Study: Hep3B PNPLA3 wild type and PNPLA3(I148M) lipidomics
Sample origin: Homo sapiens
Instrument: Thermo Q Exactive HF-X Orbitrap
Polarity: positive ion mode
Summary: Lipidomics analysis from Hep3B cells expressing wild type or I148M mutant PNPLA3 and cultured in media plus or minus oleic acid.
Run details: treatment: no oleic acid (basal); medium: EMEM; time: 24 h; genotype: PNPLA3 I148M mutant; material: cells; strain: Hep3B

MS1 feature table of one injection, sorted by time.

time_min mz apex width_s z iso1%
0.97 309.2267 8.9e5 7 - -
0.97 536.2429 8.9e5 7 1 42
0.97 448.2325 7.0e5 9 1 29
0.97 326.2533 5.4e5 6 - -
0.98 322.1857 1.5e6 8 1 13
0.98 439.3527 1.3e6 7 1 29
0.98 207.1590 9.9e5 8 1 12
0.98 277.1280 8.4e5 6 1 15
0.98 224.1854 8.0e5 8 - -
0.98 232.1542 6.9e5 8 - -
0.98 294.1545 5.9e5 7 - -
0.98 446.2170 5.7e5 7 1 25
1.00 261.1095 4.6e6 7 1 12
1.00 429.1904 9.5e5 8 - -
1.00 232.1905 6.1e5 7 - -
1.00 447.2011 5.7e5 9 - -
1.00 259.1227 5.1e5 7 - -
1.01 306.2900 5.5e5 12 1 23
1.03 239.1275 5.5e5 8 - -
1.05 284.1853 5.2e5 7 - -
1.06 228.1956 1.4e6 9 1 14
1.06 317.1356 7.2e5 9 - -
1.06 297.1329 5.9e5 13 - -
1.08 357.9556 3.0e6 7 1 15
1.08 570.9296 5.0e5 4 - -
1.09 439.1991 5.0e5 10 - -
1.11 488.2995 3.9e6 10 - -
1.11 338.2532 2.7e6 9 1 17
1.11 514.3159 2.1e6 11 - -
1.11 365.3158 1.3e6 10 1 25
1.11 321.2268 1.1e6 7 - -
1.11 366.2845 1.0e6 8 - -
1.11 343.2086 1.0e6 8 1 23
1.11 473.2639 9.9e5 10 - -
1.11 504.2761 7.6e5 12 1 30
1.11 340.2113 6.6e5 9 1 29
1.11 415.2439 6.2e5 7 - -
1.11 260.2218 6.0e5 9 - -
1.11 295.1172 5.0e5 9 - -
1.12 299.1826 2.0e6 8 1 15
1.12 446.2531 1.7e6 10 1 28
1.12 322.2584 1.1e6 7 1 18
1.12 277.2007 6.3e5 7 - -
1.14 474.2844 4.9e6 10 1 31
1.14 281.1380 4.3e6 10 1 19
1.14 544.3627 1.7e6 10 1 35
1.14 846.4415 6.9e5 8 1 64
1.15 294.2272 1.5e6 8 - -
1.15 489.3024 1.1e6 10 1 26
1.15 515.3192 7.4e5 10 1 21
1.15 361.1835 7.2e5 9 - -
1.17 225.1959 5.1e6 7 1 17
1.18 315.1221 1.0e6 10 1 22
1.18 353.0781 8.7e5 8 - -
1.20 360.1800 3.0e6 8 - -
1.20 332.1488 2.3e6 8 1 21
1.20 331.2488 1.5e6 10 1 22
1.20 230.1901 5.5e5 5 - -
1.23 313.3210 4.5e6 10 1 19
1.23 343.2951 2.1e6 8 1 21
1.23 240.2320 8.8e5 8 1 18
1.25 288.2894 2.2e6 10 1 22
1.26 467.3838 6.7e5 12 - -
1.28 272.2581 6.2e5 10 1 20
1.38 289.2371 5.1e5 7 1 17
1.39 304.2996 5.6e6 11 1 24
1.39 306.2636 4.2e6 8 1 19
1.39 250.1589 2.5e6 6 1 19
1.39 230.2478 1.2e6 7 1 17
1.39 785.6507 7.2e5 6 1 61
1.39 294.2425 5.3e5 16 1 26
1.44 388.2114 5.0e6 11 1 27
1.49 360.1802 3.2e6 11 1 23
1.49 288.2531 2.7e6 11 1 18
1.49 343.1537 2.2e6 11 - -
1.49 387.1911 9.4e5 11 1 20
1.49 381.1095 9.4e5 11 - -
1.49 470.3683 5.6e5 14 1 28
1.49 558.4211 4.9e5 8 1 25
1.51 514.3949 5.2e5 14 1 26
1.52 426.3421 5.4e5 12 1 25
1.52 430.3475 5.2e5 14 2 57
1.54 264.1745 4.3e6 6 1 20
1.54 280.2633 8.9e5 9 1 21
1.54 298.2738 8.1e5 8 1 19
1.55 310.1798 6.6e5 11 1 23
1.55 291.2315 6.0e5 13 - -
1.57 267.1718 2.3e6 10 1 13
1.58 298.3466 1.0e6 13 1 23
1.60 385.2733 5.5e5 8 1 27
1.63 371.3264 6.9e5 8 1 21
1.65 279.1589 4.5e6 10 1 19
1.65 317.1147 7.2e5 10 1 17
1.65 378.3210 6.4e5 10 - -
1.66 301.1408 3.1e6 10 1 21
1.66 324.2166 2.2e6 10 1 20
1.66 342.1673 7.4e5 10 1 24
1.66 316.3207 6.0e5 12 - -
1.66 323.1962 5.3e5 11 1 17
1.66 579.2925 4.9e5 10 1 34
1.74 468.3083 2.3e6 9 1 25
1.79 468.3892 8.9e5 50 1 29
1.79 548.3458 5.0e5 6 1 27
1.81 393.3289 4.8e5 11 2 60
1.82 512.4155 1.4e6 46 1 27
1.87 494.3239 3.3e6 11 1 27
1.87 544.3396 1.2e6 13 1 30
1.90 332.3309 2.1e6 12 1 25
1.90 425.2142 4.8e5 13 1 20
1.92 502.2925 8.8e5 7 1 25
1.92 520.3396 8.8e5 17 1 25
2.01 300.2895 6.7e6 6 1 19
2.06 530.2877 5.0e5 7 1 30
2.09 482.3240 1.8e6 9 1 24
2.11 316.2844 1.0e6 11 1 19
2.12 326.3779 2.6e6 13 1 24
2.17 330.3364 8.5e5 11 1 22
2.18 746.5618 8.4e5 111 1 42
2.20 339.2892 5.4e5 9 1 22
2.20 703.5392 5.1e5 68 - -
2.25 508.3397 6.8e5 11 1 31
2.26 302.3052 1.3e6 13 1 19
2.42 402.3580 7.2e5 6 1 28
2.42 530.3482 6.3e5 14 1 37
2.42 529.3272 5.1e5 15 1 24
2.43 502.3161 6.6e5 14 1 30
2.43 485.2895 5.7e5 15 1 30
2.45 688.5201 9.6e5 18 1 44
2.47 482.4049 1.6e6 90 - -
2.48 438.3787 8.7e5 48 1 27
2.49 400.3418 4.0e6 7 1 26
2.49 644.4939 1.5e6 36 1 37
2.49 350.3261 6.3e5 27 1 24
2.49 394.3524 5.8e5 34 - -
2.51 600.4677 1.9e6 18 1 36
2.56 556.4415 2.4e6 16 1 31
2.57 274.2739 3.4e6 512 - -
2.57 311.2554 5.8e5 19 - -
2.57 534.2949 5.8e5 7 1 29
2.59 518.3214 5.8e6 8 1 25
2.59 512.4154 3.0e6 13 1 30
2.59 493.1223 5.3e5 6 - -
2.59 499.5867 5.2e5 5 - -
2.59 286.3101 5.2e5 6 1 26
2.62 468.3892 2.6e6 15 1 27
2.62 476.2744 7.5e5 7 - -
2.62 313.2733 7.3e5 7 1 30
2.68 424.3629 2.0e6 14 1 29
2.68 540.4467 1.4e6 82 1 35
2.68 297.2404 5.1e5 15 - -
2.68 408.3681 4.9e5 19 - -
2.70 469.3131 2.9e6 12 1 28
2.70 584.4729 1.4e6 95 - -
2.70 672.5251 1.0e6 60 1 42
2.70 363.3101 1.0e6 12 1 23
2.71 551.3807 6.5e6 9 1 31
2.71 380.3368 1.7e6 13 1 21
2.71 544.3369 1.0e6 8 1 26
2.71 492.3893 9.2e5 7 1 33
2.71 681.3424 5.2e5 21 - -
2.71 567.3549 5.0e5 10 1 37
2.74 229.6741 1.0e6 227 - -
2.74 529.3615 7.5e5 10 1 23
2.74 246.2427 5.5e5 518 - -
2.74 532.9778 5.3e5 8 - -
2.74 525.8571 5.0e5 14 - -
2.75 628.4990 1.3e6 90 1 38
2.75 594.3763 1.1e6 19 1 31
2.75 509.3341 8.1e5 6 1 17
2.75 716.5512 7.3e5 64 - -
2.75 336.3105 7.1e5 13 1 20
2.75 760.5785 6.5e5 52 - -
2.75 275.2773 6.3e5 289 1 12
2.75 585.4763 5.2e5 84 1 29
2.75 346.3328 5.1e5 7 1 23
2.75 319.2840 4.9e5 12 1 20
2.77 486.3457 9.7e5 6 - -
2.79 480.3082 6.6e6 8 1 26
2.79 360.3621 1.4e6 12 1 26
2.87 420.3318 8.5e5 14 1 27
2.88 425.2871 5.5e5 10 1 25
2.90 650.4387 6.9e5 11 1 37
2.91 654.3316 1.5e6 10 1 38
2.91 637.3051 1.4e6 10 1 33
2.95 376.2632 1.0e6 10 1 31
3.01 603.4969 6.7e5 14 2 84
3.04 480.3448 1.5e6 13 1 27
3.04 328.3209 5.6e5 7 1 23
3.12 622.4077 8.0e5 23 1 33
3.15 482.3608 1.1e6 12 1 33
3.17 470.2147 5.0e5 9 1 27
3.17 344.3157 4.9e5 14 1 23
3.18 408.2929 1.3e6 9 1 32
3.20 510.3554 5.6e6 11 1 29
3.25 468.3084 1.0e6 7 1 25
3.29 358.3678 1.4e6 12 1 25
3.31 666.4339 5.3e5 9 1 39
3.32 536.3710 6.1e5 12 1 39
3.44 554.1760 9.9e5 7 1 57
3.45 371.1012 6.3e5 8 1 30
3.59 369.3838 1.3e6 10 1 28
3.61 418.3890 4.8e5 12 1 28
3.68 430.3891 1.0e6 7 1 26
3.68 716.5514 9.4e5 63 - -
3.72 672.5253 1.3e6 38 1 39
3.79 628.4993 1.9e6 26 1 34
3.82 374.3626 1.9e6 9 1 27
3.82 428.3728 9.9e5 9 1 26
3.84 650.4388 3.9e6 23 1 39
3.85 584.4730 2.4e6 21 1 34
3.88 282.2789 5.5e5 17 1 23
3.90 540.4468 2.8e6 20 1 35
3.94 676.4544 1.0e6 22 1 37
3.96 524.3243 8.1e5 13 - -
3.97 496.4205 2.8e6 18 1 30
3.97 218.2114 4.9e5 513 - -
3.99 546.3526 5.2e6 10 1 30
4.00 520.8782 5.2e5 13 - -
4.00 527.8987 5.0e5 12 - -
4.02 524.3337 6.8e5 13 - -
4.03 504.3059 1.6e6 8 1 29
4.03 379.2815 8.0e5 6 1 21
4.03 352.2454 5.8e5 12 1 21
4.05 452.3942 2.0e6 16 1 26
4.05 341.3048 1.3e6 8 1 19
4.05 464.3139 5.6e5 6 1 29
4.09 550.3865 3.4e6 12 1 34
4.11 408.3681 1.4e6 14 1 27
4.11 391.3413 6.7e5 13 1 22
4.16 508.3398 7.0e5 8 1 32
4.21 364.3419 6.7e5 14 1 22
4.50 228.1958 9.5e5 15 1 16
4.50 226.1801 8.1e5 14 1 14
4.51 430.3639 1.7e6 14 1 24
4.51 431.3844 8.0e5 14 1 28
4.51 408.3083 7.9e5 13 1 25
4.51 538.3866 6.2e5 14 1 31
4.71 508.3761 6.3e5 20 - -
4.78 466.3290 6.2e5 8 1 25
4.89 628.1944 1.3e6 7 1 54
4.89 746.6710 7.1e5 24 - -
4.92 510.3916 7.1e5 16 1 28
4.96 538.3865 1.5e6 15 1 30
4.97 430.3638 1.0e6 14 1 32
4.97 244.1906 5.9e5 13 1 13
4.99 228.1957 9.1e5 13 1 17
5.19 271.1514 4.8e5 39 - -
5.25 352.2455 5.2e5 23 1 25
5.31 284.2946 1.3e6 12 1 20
5.35 429.2102 1.4e6 7 1 23
5.42 760.6947 5.0e5 29 - -
5.45 747.6811 9.8e5 30 1 30
5.51 745.6563 5.0e6 18 - -
5.51 746.6696 2.0e6 31 - -
5.53 725.6873 8.9e5 17 1 42
5.56 739.5726 5.8e5 42 - -
5.62 437.3450 1.9e6 15 - -
5.68 435.3214 5.1e6 17 1 29
5.68 868.6449 5.0e5 10 2 88
5.73 450.3573 1.9e6 15 1 30
5.73 520.4358 1.0e6 15 1 37
5.74 819.5165 3.3e6 12 1 52
5.74 422.3258 5.5e5 15 1 31
5.74 438.3187 4.8e5 14 1 35
5.76 436.3415 6.7e6 15 - -
5.76 798.5872 4.9e6 11 1 50
5.76 464.3367 2.4e6 14 1 33
5.76 209.0807 1.7e6 12 1 18
5.76 279.1589 1.6e6 12 1 19
5.76 490.3887 5.5e5 15 1 43
5.78 464.3732 8.5e5 14 1 33
5.79 783.5742 5.2e5 6 1 47
5.92 393.2975 2.3e6 8 1 26
5.92 371.3154 7.6e5 14 1 26
6.06 552.4024 2.2e6 16 1 30
6.09 510.3555 1.2e6 7 1 28
6.13 760.6918 5.4e5 20 - -
6.16 747.6778 8.9e5 28 1 29
6.18 665.5977 2.1e6 29 1 48
6.18 683.6083 1.8e6 28 1 45
6.18 739.5738 9.9e5 27 1 52
6.20 718.6458 1.3e6 69 1 50
6.21 725.6876 1.7e6 21 1 46
6.21 699.6035 1.5e6 20 1 51
6.21 615.4870 8.5e5 102 - -
6.21 759.6722 6.9e5 16 1 37
6.24 926.6883 6.0e5 8 2 107
6.27 367.3358 6.4e5 8 1 31
6.27 703.5397 6.3e5 256 - -
6.35 401.3412 5.8e5 8 1 30
6.40 702.2138 2.0e6 5 1 62
6.40 729.2245 6.3e5 5 1 61
6.49 739.5736 1.2e6 40 - -
6.49 759.6720 8.3e5 40 - -
6.51 570.4574 2.6e6 289 - -
6.51 699.6035 1.7e6 78 1 51
6.51 527.4346 7.6e5 294 1 23
6.51 790.5885 7.0e5 249 1 47
6.51 743.6406 5.9e5 38 - -
6.51 483.4083 5.4e5 101 - -
6.52 658.5098 2.0e6 305 - -
6.52 747.6763 9.4e5 17 - -
6.52 721.5847 5.3e5 41 1 49
6.54 614.4837 2.5e6 302 - -
6.54 740.5785 6.6e5 37 - -
6.55 703.6280 5.1e6 78 1 31
6.55 682.6537 4.8e6 75 1 24
6.55 725.6875 1.7e6 36 - -
6.55 482.4049 1.7e6 429 - -
6.55 702.5364 1.5e6 315 - -
6.55 662.4975 5.6e5 7 3 95
6.55 679.6349 4.8e5 71 - -
6.60 726.6890 7.8e5 36 - -
6.61 760.5832 3.7e6 5 1 45
6.61 902.8170 3.3e6 4 1 65
6.61 876.8009 2.6e6 4 1 56
6.61 732.5509 1.8e6 5 1 43
6.61 786.6006 1.7e6 4 1 46
6.61 850.7847 1.2e6 4 1 46
6.61 848.7701 1.0e6 4 1 72
6.61 312.3259 1.0e6 7 1 15
6.61 874.7861 9.8e5 4 1 74
6.61 758.5687 8.3e5 4 1 50
6.61 734.5684 7.5e5 4 1 41
6.61 496.3397 5.4e5 5 1 30
6.61 774.5636 5.2e5 4 - -
6.61 930.8479 5.1e5 4 1 66
6.64 526.4313 2.4e6 410 - -
6.64 571.4609 8.7e5 254 1 23
6.66 438.3788 8.7e5 398 - -
6.71 681.8447 4.9e5 7 3 108
6.74 494.3603 1.6e6 7 1 30
6.90 859.6056 7.6e5 21 - -
6.92 538.4234 7.8e5 15 1 37
7.01 457.2713 1.3e6 36 - -
7.03 463.3533 1.2e6 27 1 31
7.07 441.2974 4.8e6 34 1 27
7.07 464.3735 9.9e5 37 1 33
7.07 482.3241 8.7e5 37 1 35
7.09 419.3154 4.1e6 36 1 30
7.09 729.6502 1.4e6 33 1 49
7.09 747.6772 9.6e5 56 1 31
7.12 665.5976 2.4e6 74 1 53
7.12 683.6082 2.2e6 75 1 53
7.13 718.6459 1.8e6 73 1 48
7.13 352.2456 6.7e5 9 1 21
7.13 312.3259 6.1e5 7 1 18
7.13 406.3290 5.0e5 9 1 35
7.15 384.3257 4.8e5 69 1 28
7.27 338.3415 2.2e6 10 1 23
7.27 470.4202 9.6e5 11 1 35
7.27 492.4023 8.7e5 11 1 35
7.27 360.3234 7.4e5 6 1 22
7.42 776.2323 1.5e6 5 1 65
7.42 344.2947 7.0e5 7 1 32
7.45 760.6923 7.8e5 72 - -
7.47 729.6502 1.2e6 25 1 50
7.47 290.2688 5.7e5 236 1 23
7.47 352.2455 5.6e5 11 1 19
7.48 867.5169 5.6e6 6 1 54
7.48 889.4987 3.3e6 6 1 54
7.48 849.5063 9.8e5 6 1 48
7.48 905.4656 5.3e5 6 1 46
7.50 911.4808 7.0e5 7 1 51
7.56 606.4492 8.5e5 14 1 39
7.56 747.6670 7.5e5 15 - -
7.59 810.5275 1.4e6 7 1 49
7.59 564.4021 7.4e5 7 1 33
7.59 311.2578 6.5e5 14 1 21
7.60 673.5280 1.3e6 14 1 38
7.60 744.5175 4.8e5 12 1 46
7.65 786.6005 9.3e5 8 1 46
7.65 814.5590 8.3e5 16 1 51
7.68 650.4755 1.1e6 17 1 39
7.71 580.4337 8.0e5 12 1 41
7.73 538.3868 2.2e6 7 1 29
7.74 860.5437 7.1e5 7 1 57
7.86 886.5591 1.1e6 6 1 58
7.90 836.5437 1.5e6 8 1 51
7.90 337.2736 5.8e5 10 1 26
7.93 862.5591 5.6e5 7 1 60
8.15 661.5279 8.9e5 11 - -
8.24 822.5646 7.9e5 14 1 48
8.24 824.5425 7.2e5 7 1 48
8.27 862.5595 6.5e5 11 1 59
8.29 798.5642 2.6e6 21 1 51
8.29 886.5592 2.6e6 6 1 51
8.29 722.5334 8.4e5 11 1 39
8.29 387.2895 7.9e5 7 1 31
8.33 824.5799 8.5e5 35 1 54
8.36 852.5539 1.8e6 13 1 59
8.38 676.4913 1.6e6 24 1 46
8.38 772.5489 5.2e5 24 1 57
8.39 874.5429 4.8e5 6 1 50
8.41 719.5703 7.8e5 16 1 45
8.42 664.4911 9.1e5 15 - -
8.42 800.5762 7.0e5 23 1 40
8.42 776.5761 6.8e5 25 - -
8.48 687.5435 8.9e5 19 1 38
8.50 522.3919 7.1e5 8 1 31
